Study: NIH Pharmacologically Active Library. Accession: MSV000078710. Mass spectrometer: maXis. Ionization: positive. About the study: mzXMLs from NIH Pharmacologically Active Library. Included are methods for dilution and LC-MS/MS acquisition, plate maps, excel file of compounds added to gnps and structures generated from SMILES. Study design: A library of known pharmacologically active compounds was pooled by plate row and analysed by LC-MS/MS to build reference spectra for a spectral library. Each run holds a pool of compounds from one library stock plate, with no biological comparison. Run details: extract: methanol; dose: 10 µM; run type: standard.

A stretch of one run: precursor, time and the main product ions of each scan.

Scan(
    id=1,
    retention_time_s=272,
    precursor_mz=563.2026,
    mz_values=np.array([293.0916, 219.9991, 132.0700, 258.1388, 294.1097, 294.0899, 484.0948, 293.1311, 254.0775, 554.3532, 209.0156, 295.0959, 391.0685, 505.2438]),
    intensity_values=np.array([100, 27, 19, 17, 17, 17, 14, 14, 14, 14, 13, 13, 13, 12])
)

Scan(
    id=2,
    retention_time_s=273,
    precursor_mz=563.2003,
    mz_values=np.array([293.0945, 219.9979, 357.0044, 294.0970, 336.9572, 484.1122, 295.0941, 91.0553, 359.1448, 367.0316, 289.1871, 96.0777, 160.9859, 266.1364]),
    intensity_values=np.array([100, 37, 24, 23, 22, 21, 19, 19, 19, 19, 18, 17, 17, 17])
)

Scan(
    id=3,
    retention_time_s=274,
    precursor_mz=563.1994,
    mz_values=np.array([293.0924, 294.0968, 194.0264, 220.0039, 295.0870, 218.0318, 315.0853, 246.0110, 209.0188]),
    intensity_values=np.array([100, 18, 13, 11, 7, 5, 4, 3, 3])
)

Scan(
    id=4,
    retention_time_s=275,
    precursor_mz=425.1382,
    mz_values=np.array([209.0259, 218.0323, 209.9858, 309.0654, 228.0009, 210.0228, 108.0897, 246.0119, 229.9986, 191.0207, 219.0428, 381.0226, 91.0515, 346.0896]),
    intensity_values=np.array([100, 83, 49, 45, 34, 27, 27, 25, 25, 24, 24, 24, 23, 23])
)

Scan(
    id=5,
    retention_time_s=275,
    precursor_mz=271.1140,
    mz_values=np.array([155.0161, 91.0555, 156.0173, 56.9409, 172.0434, 173.0525, 92.0609, 109.0686, 91.0762, 136.8493, 55.9287, 81.0813, 269.2105, 108.0422]),
    intensity_values=np.array([100, 62, 21, 20, 20, 19, 18, 18, 18, 17, 17, 17, 17, 16])
)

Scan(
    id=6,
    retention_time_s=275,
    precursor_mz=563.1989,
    mz_values=np.array([293.0971, 173.8415, 294.1017, 284.1427, 305.1568, 245.0109, 490.8091, 194.0254, 246.0837, 337.1040, 285.0358, 505.2885, 368.1612, 165.1105]),
    intensity_values=np.array([100, 31, 29, 28, 27, 25, 25, 24, 23, 23, 22, 22, 21, 21])
)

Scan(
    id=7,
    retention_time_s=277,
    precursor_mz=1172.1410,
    mz_values=np.array([251.1245, 252.1253, 943.9795, 142.8199, 756.9373, 248.1925, 250.1813, 888.9243, 249.1089, 768.6290, 940.9634, 693.5875, 252.1842, 473.2654]),
    intensity_values=np.array([100, 30, 21, 16, 15, 15, 14, 14, 13, 13, 13, 13, 12, 12])
)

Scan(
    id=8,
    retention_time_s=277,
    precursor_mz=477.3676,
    mz_values=np.array([250.1777, 251.1255, 251.1854, 200.0585, 322.8989, 116.9659, 432.2069, 211.1243, 160.9859, 417.9847, 475.3217, 342.2055, 118.0879, 370.1114]),
    intensity_values=np.array([100, 56, 35, 24, 23, 21, 20, 20, 20, 20, 20, 19, 18, 18])
)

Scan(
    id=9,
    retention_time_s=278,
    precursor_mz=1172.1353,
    mz_values=np.array([251.1239, 252.1294, 943.9882, 751.0242, 126.1274, 115.1093, 944.9971, 249.0869, 250.1750, 548.8328, 474.1968, 809.6125, 679.6579, 722.6568]),
    intensity_values=np.array([100, 20, 14, 8, 8, 7, 7, 7, 7, 7, 6, 6, 6, 5])
)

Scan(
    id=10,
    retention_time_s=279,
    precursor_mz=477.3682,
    mz_values=np.array([250.1796, 251.1818, 187.8175, 376.2321, 271.0028, 162.0078, 54.0177, 70.8841, 101.9712, 252.1273, 315.2307, 251.1195, 197.8492, 249.1636]),
    intensity_values=np.array([100, 13, 12, 11, 9, 9, 9, 8, 8, 8, 8, 8, 7, 7])
)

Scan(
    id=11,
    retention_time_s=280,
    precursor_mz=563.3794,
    mz_values=np.array([563.3742, 383.2402, 441.1236, 176.0606, 493.9490, 236.1545, 111.9769, 331.2240, 438.8400, 524.3671, 560.9000, 265.2994, 512.8189, 517.2001]),
    intensity_values=np.array([100, 9, 8, 7, 6, 6, 6, 6, 6, 6, 6, 5, 5, 5])
)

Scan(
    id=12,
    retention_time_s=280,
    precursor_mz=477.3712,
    mz_values=np.array([250.1772, 251.1784, 275.8471, 155.0245, 88.8618, 344.9095, 239.1121, 253.1998, 272.9097, 95.0854, 279.9080, 367.1384, 167.8686, 335.8621]),
    intensity_values=np.array([100, 17, 12, 9, 9, 9, 8, 8, 8, 8, 8, 8, 8, 8])
)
